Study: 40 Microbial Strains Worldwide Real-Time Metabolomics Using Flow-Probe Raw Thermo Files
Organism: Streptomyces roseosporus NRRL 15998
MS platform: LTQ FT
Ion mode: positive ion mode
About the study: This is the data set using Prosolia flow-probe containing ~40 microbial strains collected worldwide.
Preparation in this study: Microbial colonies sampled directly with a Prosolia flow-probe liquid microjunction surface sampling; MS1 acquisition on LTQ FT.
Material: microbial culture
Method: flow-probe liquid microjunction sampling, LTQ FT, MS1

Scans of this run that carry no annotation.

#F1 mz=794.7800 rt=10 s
303.2254, 2
474.3651, 2
492.2093, 19
605.3936, 15
623.2603, 100
624.5413, 2
637.1702, 2
649.3925, 10
713.4837, 5
732.5120, 18
733.4069, 2
758.6455, 2
776.2627, 45
777.3982, 10

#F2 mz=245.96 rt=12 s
129.0010, 19
143.0109, 21
146.9324, 16
151.0881, 13
160.9952, 31
170.9154, 16
184.9731, 28
187.1023, 52
188.1216, 10
188.9897, 100
199.1019, 22
201.0695, 18
203.0836, 82
204.0358, 10
209.0927, 11
217.1052, 46
227.0534, 46
228.1904, 15

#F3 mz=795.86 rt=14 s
474.5442, 2
492.3172, 20
493.5014, 7
605.3979, 10
606.5334, 3
623.2329, 100
624.3552, 55
649.4030, 11
650.2751, 2
713.4193, 3
732.5021, 24
733.4988, 13
761.1841, 2
776.3297, 64
777.3904, 32
778.4286, 5

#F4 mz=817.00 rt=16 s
496.3765, 6
498.4248, 37
499.4428, 5
513.8619, 3
514.4364, 57
515.3772, 24
537.4982, 3
645.5015, 100
646.4253, 23
710.4977, 4
724.4266, 44
725.5793, 23
760.5908, 5
771.4622, 16
772.5575, 13
775.8174, 4
798.5413, 28
799.5450, 8

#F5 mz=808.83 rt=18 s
506.4433, 23
524.9091, 2
619.5014, 5
637.3564, 100
638.3243, 4
663.4104, 4
710.0909, 2
746.5852, 22
765.5863, 6
772.2623, 7
789.8292, 10
790.3572, 53
791.3877, 19

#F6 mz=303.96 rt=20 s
146.0426, 16
153.9133, 29
172.0394, 67
173.1447, 7
176.1371, 2
190.1791, 5
259.0790, 3
261.1776, 3
285.1070, 100
286.1720, 21
287.1284, 10

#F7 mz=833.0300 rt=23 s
514.3291, 22
528.5315, 10
529.2810, 16
530.3817, 71
531.4116, 23
660.5562, 22
661.3419, 100
662.4766, 22
726.4630, 8
739.5490, 14
740.4683, 73
741.3406, 25
741.8548, 6
786.5933, 6
787.4714, 22
788.3472, 8
814.3026, 23
814.8055, 15

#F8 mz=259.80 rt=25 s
142.9736, 26
161.0474, 56
164.9973, 20
171.0302, 27
185.0480, 42
189.0636, 100
195.0557, 22
199.0252, 33
201.0791, 58
202.0867, 17
213.0836, 35
214.0905, 87
215.2755, 20
216.0923, 24
217.0792, 78
231.2115, 26
241.0444, 83
242.0470, 52

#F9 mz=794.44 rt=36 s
492.3977, 20
605.4144, 16
623.3638, 100
649.3281, 11
713.5783, 3
732.4916, 21
758.3204, 3
770.6785, 4
775.5051, 3
776.3441, 47

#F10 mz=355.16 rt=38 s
266.9460, 96
268.0682, 22
269.0565, 6
284.8355, 100
285.9070, 32
337.1857, 3
338.9763, 5
340.0038, 2

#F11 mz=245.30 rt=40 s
128.9244, 12
142.9941, 24
147.0051, 22
158.9037, 12
161.0952, 8
171.0003, 9
185.0972, 31
187.0865, 52
188.0905, 12
188.9857, 91
199.0540, 21
201.1659, 8
203.0788, 100
204.2064, 8
217.1555, 48
218.1862, 9
227.0398, 58
228.1788, 13

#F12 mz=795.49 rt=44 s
492.2758, 15
493.3711, 4
605.4269, 10
623.2181, 100
624.3024, 34
649.3203, 11
650.0514, 2
708.4083, 2
732.4611, 14
733.4952, 12
776.3535, 35
777.3474, 15
778.1364, 3

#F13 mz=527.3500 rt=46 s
347.1699, 74
348.0959, 5
351.9543, 3
365.1564, 100
366.2949, 13
437.2864, 12
438.2603, 7
467.2007, 57
468.2427, 10
508.2733, 9
509.2187, 55
510.2744, 17

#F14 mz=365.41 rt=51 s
185.0208, 8
203.0168, 23
260.0854, 3
275.0958, 10
305.1369, 25
318.2745, 3
320.1585, 5
347.0783, 100
348.1631, 16

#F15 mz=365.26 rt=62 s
185.0464, 10
202.9297, 17
274.9980, 6
305.0551, 18
347.1494, 100
348.0830, 12

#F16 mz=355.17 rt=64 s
266.9576, 100
268.0025, 20
269.0567, 9
284.8438, 89
285.8397, 22
338.1824, 2
339.0778, 6
340.0560, 4

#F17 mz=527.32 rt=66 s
347.1870, 49
348.1370, 5
365.1529, 100
366.2821, 8
437.2214, 6
454.2621, 4
467.2314, 46
468.2740, 6
509.2823, 37
510.2245, 17

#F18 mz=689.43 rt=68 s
347.1924, 11
365.1745, 39
366.2344, 6
509.2763, 66
510.3172, 17
527.2940, 100
629.2472, 71
630.5397, 8
657.5455, 3
671.0909, 2
672.5011, 11

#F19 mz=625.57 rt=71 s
351.1862, 10
365.3224, 100
366.3291, 13
369.3188, 3
383.3655, 27
384.3608, 8
419.2162, 12
582.2222, 4
606.2802, 11
607.3284, 96
608.3319, 23

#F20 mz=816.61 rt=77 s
514.4055, 52
645.3130, 100
646.5533, 21
724.6431, 35
745.5808, 14
771.5007, 12
798.2728, 5
799.6796, 11

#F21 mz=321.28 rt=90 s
194.0286, 11
257.9616, 8
275.0825, 72
303.1582, 85
304.1121, 32
312.0133, 100
312.7543, 21

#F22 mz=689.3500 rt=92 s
347.1261, 34
348.2322, 5
365.0872, 60
366.1366, 7
509.2191, 72
510.2214, 12
527.1472, 100
528.3205, 5
629.2185, 61
630.3732, 15
671.3056, 36

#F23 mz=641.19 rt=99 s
365.2315, 4
453.0492, 10
528.3636, 2
621.3859, 22
622.3853, 26
623.0870, 100
624.0393, 17

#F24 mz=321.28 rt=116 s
172.0909, 2
176.1051, 10
194.0233, 24
195.1326, 5
258.1355, 15
275.0709, 57
276.1782, 13
291.6815, 5
302.1835, 8
303.1737, 100
304.1452, 31
312.0459, 75
312.7094, 14

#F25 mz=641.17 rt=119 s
283.2286, 3
365.3156, 8
453.0836, 10
621.4295, 26
622.2437, 13
623.1343, 100
624.0894, 7

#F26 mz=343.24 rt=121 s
244.0969, 8
279.1818, 2
282.2614, 10
298.1682, 100
299.0027, 11
324.9977, 32
326.0289, 14
327.1390, 6
333.7273, 2

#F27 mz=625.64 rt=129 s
365.3776, 76
383.2269, 9
420.3636, 5
491.4087, 9
607.3611, 100

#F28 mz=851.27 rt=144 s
347.0909, 4
365.1353, 7
432.3242, 8
509.2734, 38
510.2620, 16
527.2750, 52
671.3558, 98
672.2779, 17
689.4124, 100
690.2136, 29
690.7273, 3
791.3713, 70
792.3378, 28
817.1251, 8
832.5451, 15
833.2234, 7
834.3591, 15

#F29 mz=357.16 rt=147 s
266.9476, 43
267.9742, 97
268.9769, 69
269.9498, 18
270.9501, 4
284.8728, 49
285.8750, 100
286.8249, 65
287.9293, 13
340.0677, 13
341.0081, 7

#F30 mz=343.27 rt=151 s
223.8693, 7
298.0475, 100
299.0000, 2
325.0292, 22
326.1157, 27
326.9662, 16

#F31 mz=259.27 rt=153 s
159.0000, 6
189.0826, 34
200.0909, 7
201.0942, 19
214.0872, 21
216.2260, 13
217.1818, 6
231.0395, 24
241.1371, 100
242.1389, 17

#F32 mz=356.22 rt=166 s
266.9044, 100
268.0219, 22
268.9001, 20
284.8269, 89
285.9146, 24
286.9820, 18
325.8562, 3
337.0827, 3
339.1112, 8
340.0830, 4

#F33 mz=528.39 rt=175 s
305.0909, 2
347.1342, 75
365.1599, 100
407.3636, 3
437.1802, 25
467.2405, 97
468.2273, 5
509.1634, 40
510.2390, 9
511.2727, 3

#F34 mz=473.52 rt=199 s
367.3636, 6
400.1355, 9
427.1818, 5
442.2307, 14
454.3636, 6
456.2800, 100
457.0940, 18

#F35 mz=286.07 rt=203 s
241.1378, 4
244.1375, 4
267.1608, 16
267.9595, 3
268.8173, 100
269.9556, 41
270.9365, 18

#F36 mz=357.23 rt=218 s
182.0453, 3
267.0385, 25
267.9800, 100
269.0307, 35
269.9657, 12
284.9441, 33
285.9755, 79
286.8979, 57
287.9544, 7
321.2271, 3
322.6792, 3
340.1705, 47

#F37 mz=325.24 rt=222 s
126.9553, 10
144.8604, 48
150.1818, 5
162.9119, 73
226.0282, 41
261.1393, 11
271.0206, 100
281.2727, 6
288.9862, 58
306.2376, 48
307.1088, 56
308.0306, 69

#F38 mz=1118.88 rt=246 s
605.5455, 5
946.5001, 10
967.2292, 21
1010.9573, 9
1022.3636, 5
1030.0148, 25
1037.6871, 12
1043.5925, 12
1046.5110, 11
1049.0909, 5
1052.4961, 64
1060.7203, 100
1061.6494, 50
1079.7736, 10
1086.2727, 5
1096.3561, 25
1100.3707, 19
1101.4188, 39

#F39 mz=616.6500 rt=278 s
411.4201, 14
532.2728, 5
557.2512, 100
558.2104, 37
559.5032, 13
598.4084, 17
601.1818, 5

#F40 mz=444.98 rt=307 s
218.9091, 2
312.3177, 4
313.0857, 6
341.1395, 5
413.0000, 3
426.3812, 14
427.2013, 23
428.1373, 4
429.0034, 100
432.4107, 5

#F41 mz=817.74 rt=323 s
325.2511, 5
496.3842, 8
498.3351, 40
499.4047, 11
514.3435, 77
515.4267, 22
537.3514, 7
645.3374, 100
646.4254, 35
647.5214, 9
710.5847, 12
724.4672, 53
725.4896, 23
726.5689, 8
771.4332, 18
772.5074, 12
798.6704, 15
799.6310, 15

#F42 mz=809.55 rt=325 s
488.3689, 6
506.3578, 20
619.2328, 16
620.3536, 5
634.4603, 8
637.3244, 100
638.3538, 32
663.1357, 3
746.5493, 12
747.6110, 12
771.3129, 4
779.5904, 3
786.9537, 4
790.2917, 32
791.5391, 5

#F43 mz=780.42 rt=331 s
609.4097, 11
623.3497, 100
655.0000, 8
681.2278, 16
706.3636, 5
718.4516, 23
729.4546, 5
734.7341, 19
753.4120, 11
759.5914, 9
761.1357, 9
762.2315, 46
764.8182, 6

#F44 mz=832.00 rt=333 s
447.2727, 6
459.5455, 5
512.4092, 21
528.5027, 44
529.5927, 15
530.3309, 86
640.9091, 6
659.4199, 97
660.5483, 40
661.3677, 76
674.0457, 13
738.5590, 49
740.4863, 100
785.5455, 6
787.5879, 10
810.3170, 13
812.7556, 40
814.7186, 20

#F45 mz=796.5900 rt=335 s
492.3813, 7
493.4214, 6
606.4977, 9
620.2769, 4
623.2090, 23
624.2142, 100
625.3140, 17
650.5598, 6
651.5005, 2
714.5974, 4
733.4126, 19
734.5452, 2
777.2256, 54
778.3495, 21

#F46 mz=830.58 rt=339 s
512.4130, 29
513.3862, 11
528.3056, 75
529.4412, 23
552.3190, 3
636.5880, 3
659.4486, 100
660.5023, 28
724.4917, 8
738.4666, 26
739.5482, 14
784.8733, 3
785.5424, 19
786.3682, 4
811.5434, 6
812.6076, 23
813.3074, 6
819.8702, 5

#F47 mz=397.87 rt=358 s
172.0435, 100
187.1818, 4
264.0909, 6
321.1668, 29
379.0808, 38
380.0039, 9
387.9600, 11
388.8404, 62

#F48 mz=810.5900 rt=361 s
438.3156, 8
473.0000, 4
506.1447, 10
507.3636, 4
620.4545, 5
637.4719, 30
638.3341, 100
689.3636, 4
732.0000, 4
747.5855, 16
748.6364, 5
762.4546, 4
767.5892, 12
777.1818, 4
783.1818, 4
791.5212, 59
792.4929, 22

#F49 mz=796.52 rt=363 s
492.3203, 10
493.4907, 5
605.4933, 6
623.3777, 30
624.3146, 100
625.3673, 13
706.2297, 4
733.6152, 13
744.7750, 4
747.8612, 5
765.2329, 5
777.4427, 44
781.5952, 5

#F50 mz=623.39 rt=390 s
473.9091, 3
492.4116, 100
587.4987, 7
593.3103, 8
599.6364, 3
604.8436, 16
605.5098, 60
606.2788, 31

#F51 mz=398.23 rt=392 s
154.0439, 20
172.0845, 100
173.0000, 8
266.0909, 8
329.7745, 15
379.1350, 20
380.0909, 7
381.3123, 37
389.2256, 21

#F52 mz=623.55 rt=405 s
355.1818, 8
456.3977, 14
474.6856, 11
492.3876, 75
509.0000, 6
546.4545, 7
587.9091, 5
601.1468, 16
605.4373, 100
606.5901, 14

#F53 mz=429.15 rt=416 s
341.0421, 95
342.0032, 15
358.7337, 100
359.6788, 13
384.1348, 4
409.8182, 3
411.1306, 5
419.4546, 3

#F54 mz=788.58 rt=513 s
612.0909, 3
645.0549, 7
657.3636, 3
713.3214, 31
714.4546, 4
742.1362, 11
750.3636, 3
765.6799, 7
767.1818, 3
770.3646, 100

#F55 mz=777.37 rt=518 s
379.3635, 13
456.3381, 89
457.2987, 10
474.1875, 14
605.3334, 100
606.4227, 52
680.0000, 3
714.3664, 21
725.4152, 7
745.8624, 6
758.7656, 14

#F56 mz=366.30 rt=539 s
185.0029, 10
203.0257, 23
275.0559, 8
305.1696, 19
345.7550, 2
347.0573, 100
348.1252, 18
349.1402, 4

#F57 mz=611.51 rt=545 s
285.0000, 5
333.2343, 14
351.4219, 53
352.3174, 21
355.1155, 100
356.2154, 33
357.1383, 14
369.4081, 12
527.4005, 14
550.6259, 19
564.9539, 12
592.5455, 5
593.2770, 93
594.4107, 27

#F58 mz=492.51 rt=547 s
245.0692, 25
249.0909, 5
376.3164, 10
459.2291, 16
473.1946, 43
474.2691, 100
474.8603, 10
475.4077, 36

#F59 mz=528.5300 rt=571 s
305.2324, 3
347.1854, 63
348.1257, 5
365.0982, 100
366.2042, 13
424.9520, 2
437.0880, 4
467.2021, 56
468.3215, 6
484.1317, 2
498.5049, 2
509.1364, 44
510.2335, 8
511.2170, 9

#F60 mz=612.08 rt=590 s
281.1366, 10
351.3672, 29
354.9892, 76
356.1711, 100
357.1138, 60
543.2368, 10
565.0000, 4
566.0909, 5
593.1484, 71
593.7700, 9
594.3584, 28
594.9553, 10
595.5897, 9
602.0507, 14
